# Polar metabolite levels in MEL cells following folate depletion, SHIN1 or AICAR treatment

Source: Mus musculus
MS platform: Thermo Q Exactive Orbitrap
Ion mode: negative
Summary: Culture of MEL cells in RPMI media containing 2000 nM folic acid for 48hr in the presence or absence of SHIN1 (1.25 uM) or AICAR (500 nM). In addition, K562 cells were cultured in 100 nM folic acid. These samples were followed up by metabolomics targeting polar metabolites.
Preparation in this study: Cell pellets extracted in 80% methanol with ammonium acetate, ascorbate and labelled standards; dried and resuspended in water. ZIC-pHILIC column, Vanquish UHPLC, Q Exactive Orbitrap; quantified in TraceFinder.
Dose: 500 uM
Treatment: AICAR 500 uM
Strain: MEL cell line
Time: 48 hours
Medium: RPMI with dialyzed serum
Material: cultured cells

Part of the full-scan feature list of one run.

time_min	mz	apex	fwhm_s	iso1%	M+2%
10.74	355.015	4.1e6	16	-	-
10.74	174.004	4.0e6	14	5	-
10.74	392.027	3.9e6	11	11	-
10.74	396.971	2.2e6	16	11	18
10.74	102.019	1.9e6	14	-	-
10.74	259.022	1.8e6	14	7	-
10.74	376.997	1.6e6	14	11	-
10.78	133.014	5.8e7	11	3	1
10.78	319.011	9.2e6	14	10	3
10.78	318.015	2.5e6	11	-	-
10.82	86.025	5.2e6	14	3	-
10.82	115.003	5.1e6	11	4	-
10.82	96.969	3.8e6	18	-	-
10.82	158.009	2.3e6	14	-	-
10.82	114.019	2.2e6	14	-	-
10.89	105.019	1.0e8	11	-	-
10.89	179.056	1.3e7	11	7	1
10.89	75.009	6.3e6	7	-	-
10.89	349.022	1.2e6	9	-	-
10.93	393.011	5.1e7	11	13	3
10.93	392.015	1.3e7	11	-	-
10.93	426.982	1.2e6	9	-	-
10.95	516.972	1.6e6	9	50	-
10.97	75.009	1.2e7	11	2	-
10.97	426.021	8.4e6	16	12	4
10.97	263.475	7.6e6	16	27	-
10.97	527.956	6.8e6	14	25	13
11.01	505.987	9.7e7	12	11	3
11.01	735.981	3.1e6	11	32	20
11.01	88.988	1.4e6	11	-	-
11.01	367.486	1.4e6	11	18	-
11.05	135.033	5.5e6	16	15	-
11.05	135.036	4.3e6	9	-	-
11.05	72.993	1.6e6	16	-	-
11.05	207.024	1.4e6	14	-	-
11.05	89.006	1.3e6	14	-	-
11.05	134.989	1.1e6	11	-	-
11.08	135.030	7.1e8	18	0	1
11.08	207.014	1.9e8	16	7	2
11.08	136.033	3.2e7	18	-	-
11.08	415.036	9.3e6	18	14	5
11.08	425.026	6.7e6	32	-	-
11.08	134.047	4.6e6	27	-	-
11.08	438.981	2.5e6	16	22	-
11.08	117.019	2.5e6	14	-	-
11.08	647.005	2.3e6	14	30	-
11.08	89.024	2.1e6	27	-	-
11.08	103.003	1.2e6	18	-	-
11.12	437.018	3.4e6	20	17	-
11.12	456.992	2.6e6	25	19	-
11.12	135.038	1.2e6	23	-	-
11.16	423.022	1.8e8	32	14	-
11.16	422.026	4.5e7	32	-	-
11.16	565.048	3.0e6	14	20	-
11.20	176.020	1.6e7	14	5	-
11.20	104.035	1.2e7	14	3	-
11.20	228.996	1.7e6	43	-	-
11.20	422.992	1.3e6	29	-	-
11.23	163.025	1.7e6	34	-	-
11.23	392.028	1.2e6	14	-	-
11.27	94.980	5.0e6	11	-	-
11.35	175.036	1.4e7	11	6	1
11.35	132.030	1.2e7	11	5	-
11.39	186.046	3.0e6	11	13	-
11.39	259.022	2.1e6	16	8	-
11.39	581.122	1.9e6	14	19	5
11.42	373.100	2.7e7	14	15	2
11.46	184.985	1.4e6	16	-	-
11.54	118.998	2.9e7	14	3	1
11.54	335.006	2.0e7	14	9	3
11.54	94.980	5.6e6	46	-	-
11.54	334.010	4.9e6	14	-	-
11.54	75.009	2.3e6	11	-	-
11.54	246.990	1.9e6	11	-	-
11.61	535.083	1.5e6	14	40	-
11.65	351.037	2.0e6	46	-	-
11.73	88.988	4.2e6	7	-	-
11.73	338.066	2.4e6	14	10	4
11.80	105.019	1.8e6	16	-	-
11.80	304.995	1.4e6	12	10	-
11.84	88.988	4.7e7	9	2	-
11.84	165.040	3.7e6	18	5	-
11.84	209.030	2.9e6	18	7	-
11.84	313.004	1.5e6	25	6	5
11.84	166.975	1.4e6	11	-	-
11.84	158.009	1.3e6	14	5	-
11.92	611.146	3.6e7	14	24	9
11.92	220.939	1.0e7	9	4	3
11.92	148.954	2.3e6	9	-	-
11.92	298.917	1.3e6	11	-	-
11.96	305.068	2.1e7	14	26	-
11.96	210.972	3.7e6	16	2	4
11.96	617.153	1.8e6	16	22	9
11.96	306.065	1.5e6	14	33	-
11.96	270.938	1.4e6	16	-	-
11.96	308.072	1.2e6	14	21	-
11.99	496.987	1.1e7	16	10	3
11.99	288.949	2.1e6	18	-	-
11.99	336.057	1.9e6	25	11	3
12.01	518.955	1.1e6	14	24	17
12.07	482.961	6.1e6	14	10	4
12.07	204.999	1.2e6	16	6	-
12.15	96.960	3.7e6	12	-	-
12.15	174.041	2.2e6	14	9	-
12.15	194.927	1.9e6	9	-	-
12.23	173.009	3.9e6	16	6	-
12.23	129.019	1.8e6	14	6	-
12.26	191.019	6.6e7	21	7	1
12.26	338.989	5.8e6	19	7	3
12.26	111.009	4.2e6	23	5	-
12.30	372.971	2.1e6	26	14	6
12.30	294.993	2.0e6	28	-	-
12.34	481.977	2.5e6	16	11	4
12.34	259.009	1.6e6	16	10	-
12.46	94.980	4.9e6	12	-	-
12.46	319.030	1.9e6	28	12	3
12.46	354.061	1.4e6	12	10	-
12.61	390.068	9.0e6	16	16	3
12.69	94.980	4.8e6	14	-	-
12.77	304.031	1.2e6	19	10	-
12.88	344.026	8.3e6	16	14	2
12.88	304.061	4.0e6	14	11	5
12.92	94.980	5.0e6	14	-	-
12.96	334.041	7.4e6	15	12	2
13.03	521.983	6.0e6	15	12	3
13.03	116.983	5.7e6	23	3	1
13.07	320.026	3.8e6	13	11	3
13.12	465.093	1.4e6	12	17	3
13.27	453.066	6.1e6	12	14	4
13.27	226.029	3.9e6	12	3	-
13.35	347.026	3.5e6	16	13	3
13.49	94.981	4.2e6	7	-	-
13.64	94.980	4.5e6	12	-	-
13.64	127.004	1.6e6	13	5	-
13.72	94.980	5.1e6	21	-	-
13.91	173.104	1.1e7	21	7	-
13.91	173.009	2.5e6	68	6	1
13.91	131.082	1.6e6	18	5	-
13.94	183.112	1.8e6	19	-	-
13.94	172.958	1.7e6	233	-	-
14.06	94.980	4.5e6	36	-	-
14.60	94.981	4.4e6	9	-	-
14.63	194.906	2.3e6	119	-	-
14.65	299.004	2.1e6	19	12	2
15.00	94.980	4.2e6	37	-	-
15.62	94.980	3.9e6	4	-	-
15.70	94.980	4.0e6	13	-	-
15.92	94.980	4.3e6	28	-	-
16.60	94.980	4.3e6	54	-	-
17.15	94.980	3.3e6	17	-	-
17.40	100.985	2.5e6	8	-	-
17.45	94.980	3.5e6	16	-	-
17.52	100.985	9.3e6	7	-	-
17.55	122.967	1.0e7	6	-	-
17.55	140.978	5.1e6	7	-	-
17.79	100.985	2.7e7	16	1	-
17.79	272.921	1.2e6	28	-	-
17.81	80.012	1.5e6	16	-	-
17.83	228.931	8.4e7	26	-	-
17.83	188.939	5.8e7	27	2	1
17.83	122.967	4.3e7	30	1	-
17.83	347.885	2.7e7	21	6	-
17.83	206.949	1.7e7	28	2	2
17.83	140.978	1.4e7	19	1	-
17.83	166.957	9.7e6	33	3	2
17.83	184.968	8.3e6	34	-	-
17.83	579.810	6.1e6	17	9	-
17.83	559.814	5.7e6	18	-	-
17.83	295.906	1.8e6	23	-	-
17.83	897.706	1.3e6	17	21	-
17.83	230.935	1.3e6	24	-	-
17.83	754.086	1.2e6	18	-	-
17.83	402.872	1.1e6	23	-	-
17.86	367.882	2.9e7	21	6	-
17.86	506.831	1.4e7	21	7	3
17.86	718.763	7.9e6	17	11	2
17.86	144.975	4.8e6	36	3	2
17.86	771.746	3.2e6	17	20	-
17.86	791.742	2.5e6	17	12	-
17.86	666.281	1.2e6	16	59	-
17.88	685.777	5.4e6	17	11	-
17.88	738.758	4.2e6	17	14	-
17.88	877.710	1.5e6	16	-	-
17.88	683.442	1.4e6	16	-	-
17.88	652.790	1.3e6	20	8	66
17.91	400.868	7.4e7	21	5	-
17.91	334.896	6.3e7	23	4	2
17.91	294.903	4.9e7	24	-	-
17.91	440.860	2.6e7	21	5	3
17.91	612.798	2.1e7	18	8	-
17.91	268.924	2.1e7	24	3	2
17.91	824.727	9.8e6	18	9	5
17.91	312.914	8.7e6	24	4	2
17.91	546.823	8.7e6	21	7	-
17.91	665.779	6.9e6	17	10	-
17.91	632.794	6.1e6	17	8	-
17.91	930.691	4.5e6	18	-	-
17.91	314.899	3.5e6	21	8	-
17.91	401.369	2.8e6	20	-	-
17.91	453.849	2.7e6	18	6	-
